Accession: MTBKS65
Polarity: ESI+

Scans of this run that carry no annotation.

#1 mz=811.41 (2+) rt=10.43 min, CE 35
-----
665.79 [5%],
666.55 [14%],
679.96 [24%],
680.57 [34%],
722.43 [5%],
723.09 [12%],
727.88 [5%],
728.66 [4%],
736.69 [100%],
737.49 [27%],
788.49 [27%],
793.35 [5%],
794.14 [5%],
994.54 [3%],
995.51 [4%],
1065.53 [6%],
1066.48 [7%],
1164.57 [13%],
1165.60 [14%],
1166.58 [5%],
1221.58 [3%],
1222.52 [7%]
-----

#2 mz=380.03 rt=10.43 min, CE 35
-----
311.95 [100%]
-----

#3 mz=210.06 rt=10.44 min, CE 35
-----
174.99 [5%],
192.96 [100%]
-----

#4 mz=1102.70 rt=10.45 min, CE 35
-----
339.13 [8%],
391.30 [5%],
485.24 [22%],
486.24 [19%],
504.24 [4%],
536.28 [4%],
607.27 [11%],
608.34 [6%],
647.27 [36%],
648.28 [25%],
665.26 [100%],
666.28 [64%],
746.33 [4%],
891.39 [5%],
892.31 [16%],
893.36 [10%],
971.46 [5%],
1043.44 [14%],
1044.36 [21%],
1074.69 [5%],
1083.71 [20%],
1084.62 [34%]
-----

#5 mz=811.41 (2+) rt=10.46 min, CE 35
-----
308.33 [3%],
665.84 [7%],
666.58 [7%],
680.13 [47%],
680.98 [10%],
722.34 [6%],
723.06 [10%],
727.67 [6%],
736.63 [100%],
737.45 [17%],
788.15 [19%],
789.10 [4%],
793.53 [9%],
801.67 [7%],
994.44 [4%],
1065.44 [7%],
1066.45 [5%],
1164.56 [16%],
1165.58 [12%],
1166.57 [2%],
1221.64 [5%],
1222.58 [6%]
-----

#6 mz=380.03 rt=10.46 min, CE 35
-----
311.97 [100%]
-----

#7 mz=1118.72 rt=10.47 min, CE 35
-----
907.55 [100%]
-----

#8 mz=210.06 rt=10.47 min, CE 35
-----
175.00 [5%],
192.89 [100%]
-----

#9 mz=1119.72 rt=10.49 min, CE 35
-----
792.77 [72%],
887.78 [80%],
1005.72 [100%]
-----

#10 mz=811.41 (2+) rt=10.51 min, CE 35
-----
666.07 [16%],
666.86 [5%],
680.08 [82%],
680.96 [16%],
722.67 [19%],
723.45 [5%],
728.13 [9%],
736.35 [86%],
737.00 [100%],
788.16 [31%],
789.01 [5%],
793.16 [9%],
793.92 [5%],
801.70 [11%],
994.45 [4%],
1065.51 [8%],
1066.48 [8%],
1164.56 [24%],
1165.57 [17%],
1166.61 [5%],
1221.52 [10%],
1222.58 [9%]
-----

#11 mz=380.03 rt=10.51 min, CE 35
-----
311.94 [100%]
-----

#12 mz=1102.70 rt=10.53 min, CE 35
-----
338.89 [5%],
485.29 [23%],
486.21 [23%],
487.13 [7%],
504.19 [6%],
607.23 [10%],
608.32 [11%],
647.30 [27%],
648.31 [32%],
665.23 [100%],
666.32 [87%],
746.48 [5%],
891.45 [5%],
892.41 [16%],
893.31 [11%],
971.50 [10%],
989.53 [7%],
1043.89 [24%],
1044.63 [21%],
1074.47 [8%],
1083.95 [20%],
1084.74 [45%]
-----

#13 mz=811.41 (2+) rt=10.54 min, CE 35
-----
666.14 [14%],
667.07 [4%],
679.82 [17%],
680.48 [51%],
722.92 [15%],
727.85 [5%],
728.59 [3%],
736.72 [100%],
737.47 [29%],
787.70 [3%],
788.57 [19%],
793.69 [10%],
801.89 [5%],
994.39 [3%],
995.53 [3%],
1065.42 [5%],
1066.49 [6%],
1164.49 [10%],
1165.55 [17%],
1166.72 [4%],
1221.67 [4%],
1222.59 [8%]
-----

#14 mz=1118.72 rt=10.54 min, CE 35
-----
530.22 [100%],
1074.24 [44%]
-----

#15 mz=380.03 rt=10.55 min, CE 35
-----
311.91 [100%]
-----

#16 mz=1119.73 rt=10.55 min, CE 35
-----
987.96 [100%]
-----

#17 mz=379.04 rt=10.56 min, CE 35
-----
310.01 [32%],
310.99 [100%]
-----

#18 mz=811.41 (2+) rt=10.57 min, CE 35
-----
665.81 [5%],
666.49 [9%],
680.10 [53%],
680.97 [11%],
722.79 [13%],
723.49 [3%],
727.80 [4%],
736.67 [100%],
737.45 [21%],
787.89 [7%],
788.58 [18%],
793.24 [6%],
794.04 [6%],
801.77 [5%],
994.35 [3%],
1065.49 [8%],
1066.52 [6%],
1164.53 [14%],
1165.52 [14%],
1166.63 [4%],
1221.56 [4%],
1222.65 [6%]
-----

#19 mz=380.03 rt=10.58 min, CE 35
-----
311.92 [100%]
-----

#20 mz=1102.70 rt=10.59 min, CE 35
-----
339.25 [6%],
485.34 [25%],
486.31 [18%],
487.35 [7%],
504.25 [5%],
536.25 [6%],
607.25 [10%],
608.32 [10%],
647.25 [37%],
648.34 [22%],
665.24 [100%],
666.33 [99%],
891.42 [6%],
892.39 [12%],
893.45 [8%],
970.37 [5%],
971.52 [7%],
989.40 [8%],
1043.41 [10%],
1044.48 [34%],
1083.80 [18%],
1084.75 [39%]
-----

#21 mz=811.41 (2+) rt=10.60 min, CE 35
-----
666.10 [19%],
666.95 [5%],
679.78 [33%],
680.52 [51%],
722.69 [17%],
727.63 [4%],
736.35 [67%],
737.11 [100%],
787.83 [9%],
788.52 [21%],
793.21 [9%],
794.10 [6%],
801.84 [11%],
994.45 [7%],
995.56 [4%],
1065.46 [10%],
1066.56 [7%],
1164.57 [21%],
1165.61 [17%],
1166.57 [5%],
1221.59 [10%],
1222.55 [9%]
-----

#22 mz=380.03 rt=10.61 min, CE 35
-----
311.96 [100%]
-----

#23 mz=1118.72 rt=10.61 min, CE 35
-----
371.56 [79%],
612.43 [100%],
1054.89 [67%]
-----

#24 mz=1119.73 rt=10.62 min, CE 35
-----
668.94 [10%],
761.43 [46%],
1032.12 [59%],
1086.99 [100%],
1092.44 [59%]
-----

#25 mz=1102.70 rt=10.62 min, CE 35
-----
339.25 [5%],
485.31 [23%],
486.23 [14%],
487.17 [6%],
504.21 [5%],
536.39 [4%],
607.28 [11%],
608.38 [5%],
647.33 [27%],
648.35 [21%],
665.30 [100%],
666.29 [69%],
891.41 [6%],
892.38 [13%],
893.20 [7%],
970.47 [5%],
971.59 [4%],
988.75 [5%],
1043.31 [13%],
1044.43 [24%],
1083.65 [17%],
1084.62 [33%]
-----

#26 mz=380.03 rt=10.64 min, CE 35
-----
311.92 [100%]
-----

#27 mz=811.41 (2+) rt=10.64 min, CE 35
-----
308.28 [3%],
666.17 [15%],
679.85 [23%],
680.48 [32%],
722.62 [13%],
723.47 [5%],
727.93 [3%],
736.62 [100%],
737.40 [17%],
788.17 [21%],
788.95 [3%],
792.77 [3%],
793.58 [8%],
801.67 [6%],
995.51 [3%],
1065.49 [8%],
1066.45 [4%],
1164.51 [16%],
1165.51 [14%],
1166.61 [4%],
1221.62 [5%],
1222.54 [5%]
-----

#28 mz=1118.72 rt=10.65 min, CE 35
-----
924.27 [100%]
-----

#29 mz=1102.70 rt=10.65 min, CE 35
-----
339.15 [5%],
340.23 [4%],
485.30 [24%],
486.23 [21%],
487.24 [6%],
536.21 [4%],
607.24 [11%],
608.35 [5%],
647.29 [28%],
648.34 [27%],
665.32 [100%],
666.37 [78%],
874.34 [7%],
891.31 [5%],
892.38 [16%],
893.46 [6%],
989.55 [4%],
1043.51 [11%],
1044.46 [20%],
1074.52 [6%],
1083.77 [29%],
1084.63 [31%]
-----

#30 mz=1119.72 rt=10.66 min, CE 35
-----
505.01 [100%],
1076.81 [50%]
-----

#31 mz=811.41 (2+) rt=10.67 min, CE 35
-----
538.24 [3%],
666.10 [16%],
666.90 [3%],
680.12 [48%],
681.03 [9%],
722.78 [13%],
727.78 [4%],
736.63 [100%],
737.47 [23%],
788.17 [20%],
788.96 [6%],
793.64 [8%],
801.65 [5%],
994.43 [3%],
1065.53 [8%],
1066.50 [6%],
1067.30 [3%],
1164.58 [14%],
1165.56 [13%],
1166.52 [4%],
1221.60 [7%],
1222.53 [5%]
-----

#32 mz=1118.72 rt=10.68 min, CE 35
-----
939.02 [100%],
1060.68 [13%]
-----

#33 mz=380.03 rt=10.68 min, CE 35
-----
311.93 [100%]
-----

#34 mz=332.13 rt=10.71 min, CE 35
-----
108.22 [2%],
136.19 [2%],
152.11 [7%],
170.12 [8%],
314.13 [100%]
-----

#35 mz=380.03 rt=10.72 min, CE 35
-----
311.94 [100%]
-----

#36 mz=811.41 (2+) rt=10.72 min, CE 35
-----
666.13 [13%],
666.91 [4%],
679.89 [19%],
680.52 [37%],
681.32 [4%],
722.72 [15%],
723.44 [4%],
727.91 [4%],
736.68 [100%],
737.51 [28%],
788.46 [27%],
793.57 [8%],
802.01 [4%],
994.50 [3%],
995.48 [4%],
1065.44 [4%],
1066.47 [6%],
1164.54 [13%],
1165.57 [16%],
1166.60 [4%],
1221.51 [4%],
1222.55 [7%]
-----

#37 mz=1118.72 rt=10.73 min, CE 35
-----
662.38 [10%],
966.64 [14%],
1040.36 [100%]
-----

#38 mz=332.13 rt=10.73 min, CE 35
-----
108.15 [3%],
152.19 [7%],
170.10 [9%],
314.14 [100%]
-----

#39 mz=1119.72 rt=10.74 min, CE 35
-----
591.30 [100%]
-----

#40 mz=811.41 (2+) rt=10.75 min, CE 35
-----
666.15 [18%],
671.47 [4%],
679.83 [35%],
680.52 [43%],
722.36 [7%],
723.06 [12%],
727.61 [4%],
728.43 [5%],
736.39 [75%],
737.00 [100%],
787.85 [14%],
788.57 [19%],
793.14 [9%],
794.05 [9%],
801.86 [5%],
994.45 [5%],
1065.41 [8%],
1066.49 [8%],
1164.53 [20%],
1165.57 [17%],
1221.62 [9%],
1222.62 [7%]
-----

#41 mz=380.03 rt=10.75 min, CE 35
-----
311.91 [100%]
-----

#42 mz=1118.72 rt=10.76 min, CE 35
-----
359.22 [29%],
505.45 [75%],
509.22 [100%],
1100.78 [84%]
-----

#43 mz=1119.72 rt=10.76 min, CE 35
-----
557.89 [74%],
1087.41 [100%]
-----

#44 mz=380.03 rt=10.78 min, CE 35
-----
311.40 [10%],
312.04 [100%]
-----

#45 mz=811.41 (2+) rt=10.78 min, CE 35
-----
665.80 [7%],
666.53 [10%],
680.14 [49%],
681.00 [11%],
722.74 [14%],
723.55 [3%],
727.72 [4%],
728.59 [3%],
736.64 [100%],
737.45 [23%],
788.36 [20%],
793.27 [8%],
794.07 [4%],
801.74 [5%],
994.45 [4%],
1065.47 [5%],
1066.43 [5%],
1164.51 [14%],
1165.55 [13%],
1166.58 [3%],
1221.65 [5%],
1222.56 [4%]
-----

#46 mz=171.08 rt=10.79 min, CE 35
-----
72.12 [12%],
89.18 [100%],
125.14 [3%],
129.12 [2%],
135.24 [4%],
139.17 [7%],
143.19 [4%],
153.07 [31%],
154.18 [3%]
-----

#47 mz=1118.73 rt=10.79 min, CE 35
-----
649.75 [74%],
668.08 [26%],
955.65 [100%],
1100.50 [44%]
-----

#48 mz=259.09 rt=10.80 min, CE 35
-----
130.05 [100%]
-----

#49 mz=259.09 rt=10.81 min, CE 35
-----
130.06 [100%]
-----

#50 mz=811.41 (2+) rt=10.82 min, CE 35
-----
666.30 [13%],
666.96 [4%],
680.19 [55%],
680.82 [13%],
681.48 [4%],
722.83 [14%],
727.73 [5%],
728.62 [5%],
736.78 [100%],
737.47 [39%],
788.22 [18%],
789.09 [7%],
793.64 [14%],
802.20 [5%],
995.28 [5%],
1065.51 [3%],
1066.51 [7%],
1164.51 [10%],
1165.56 [17%],
1166.61 [6%],
1221.56 [4%],
1222.56 [5%]
-----

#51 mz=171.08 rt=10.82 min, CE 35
-----
72.17 [13%],
89.09 [100%],
111.20 [3%],
125.18 [4%],
130.16 [3%],
135.23 [5%],
139.11 [12%],
143.10 [4%],
153.09 [39%],
154.00 [7%]
-----

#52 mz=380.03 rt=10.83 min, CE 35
-----
311.95 [100%]
-----

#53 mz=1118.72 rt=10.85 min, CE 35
-----
1061.69 [76%],
1091.72 [100%]
-----

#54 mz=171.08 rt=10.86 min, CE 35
-----
72.22 [10%],
89.12 [100%],
125.18 [5%],
129.10 [2%],
130.08 [6%],
135.19 [5%],
139.06 [10%],
143.13 [3%],
153.06 [42%],
154.18 [5%]
-----

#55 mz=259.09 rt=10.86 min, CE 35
-----
130.08 [100%]
-----

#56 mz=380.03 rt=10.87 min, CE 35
-----
311.97 [100%]
-----

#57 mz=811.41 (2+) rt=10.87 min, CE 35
-----
665.85 [5%],
666.50 [10%],
680.12 [49%],
681.01 [10%],
722.69 [13%],
723.54 [3%],
727.63 [4%],
728.50 [3%],
736.65 [100%],
737.56 [20%],
788.21 [15%],
789.06 [5%],
793.25 [6%],
793.98 [5%],
801.75 [6%],
1065.54 [6%],
1066.48 [5%],
1164.53 [13%],
1165.53 [13%],
1166.62 [4%],
1221.58 [5%],
1222.60 [6%]
-----

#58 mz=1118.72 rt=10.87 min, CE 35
-----
964.89 [61%],
1100.48 [100%]
-----

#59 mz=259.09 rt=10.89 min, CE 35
-----
130.08 [100%]
-----

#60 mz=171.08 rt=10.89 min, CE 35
-----
72.02 [14%],
89.17 [100%],
111.21 [2%],
125.14 [4%],
130.12 [5%],
135.23 [4%],
139.14 [9%],
143.14 [5%],
153.10 [32%],
154.08 [4%]
-----

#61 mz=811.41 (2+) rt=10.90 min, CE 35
-----
308.17 [3%],
666.11 [12%],
679.83 [25%],
680.48 [30%],
722.42 [7%],
723.13 [6%],
727.89 [5%],
736.60 [100%],
737.46 [15%],
788.10 [16%],
789.02 [5%],
793.26 [6%],
794.13 [4%],
801.73 [5%],
994.43 [4%],
1065.48 [6%],
1066.50 [5%],
1164.52 [14%],
1165.55 [10%],
1166.53 [3%],
1221.58 [5%],
1222.53 [5%]
-----

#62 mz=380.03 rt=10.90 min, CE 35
-----
311.91 [100%]
-----

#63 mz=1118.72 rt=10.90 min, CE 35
-----
667.58 [100%]
-----
